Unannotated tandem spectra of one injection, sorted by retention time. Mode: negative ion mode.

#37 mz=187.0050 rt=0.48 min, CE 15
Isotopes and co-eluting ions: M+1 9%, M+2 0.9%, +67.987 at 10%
strong (>30%): 100.944 107.047 107.051 109.030 142.888 187.007

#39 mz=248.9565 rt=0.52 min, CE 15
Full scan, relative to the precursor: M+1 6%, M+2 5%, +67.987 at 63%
strong (>30%): 81.048 134.921 135.916

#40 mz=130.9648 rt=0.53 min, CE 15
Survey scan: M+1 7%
strong (>30%): 52.937 82.466 104.038 116.025

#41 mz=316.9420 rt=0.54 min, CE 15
strong (>30%): 92.056 112.983 136.920 208.864 209.868 226.871 244.888 274.892

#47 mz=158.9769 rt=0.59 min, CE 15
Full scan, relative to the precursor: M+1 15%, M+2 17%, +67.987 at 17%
strong (>30%): 70.998 71.877 114.987 115.986 116.987

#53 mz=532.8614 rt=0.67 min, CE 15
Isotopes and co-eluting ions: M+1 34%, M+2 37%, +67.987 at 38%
strong (>30%): 92.928 94.925 234.855 234.864 242.876 260.879 296.821 300.833 308.795 376.803 384.805 384.815 442.759 442.770
medium (5-30%): 78.958 104.958 260.868 292.820 294.820 308.785 312.813 318.835 352.778 360.789 378.798 394.764 394.772 460.775

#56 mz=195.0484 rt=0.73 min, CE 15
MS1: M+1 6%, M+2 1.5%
strong (>30%): 96.958 129.018 160.839 179.993 195.051
medium (5-30%): 71.013 73.026

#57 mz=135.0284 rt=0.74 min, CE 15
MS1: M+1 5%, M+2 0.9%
strong (>30%): 75.009 79.067 94.980 99.924

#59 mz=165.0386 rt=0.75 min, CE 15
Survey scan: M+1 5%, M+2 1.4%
strong (>30%): 79.958 80.965 120.943
medium (5-30%): 129.017

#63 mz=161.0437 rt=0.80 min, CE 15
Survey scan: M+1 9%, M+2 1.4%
strong (>30%): 79.319 120.940

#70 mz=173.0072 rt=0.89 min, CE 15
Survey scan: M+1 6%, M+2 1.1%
strong (>30%): 70.030 111.010 119.036
medium (5-30%): 132.063

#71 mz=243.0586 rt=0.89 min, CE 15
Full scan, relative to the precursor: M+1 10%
strong (>30%): 153.029
medium (5-30%): 106.029 110.023 111.018 134.024 140.034 154.033 162.018
weak (<5%): 78.035 83.014 96.961 98.023 111.027 124.026 135.029 149.985 152.038 153.103 163.023 163.028 166.049 183.037

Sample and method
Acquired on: Waters SYNAPT G2-S
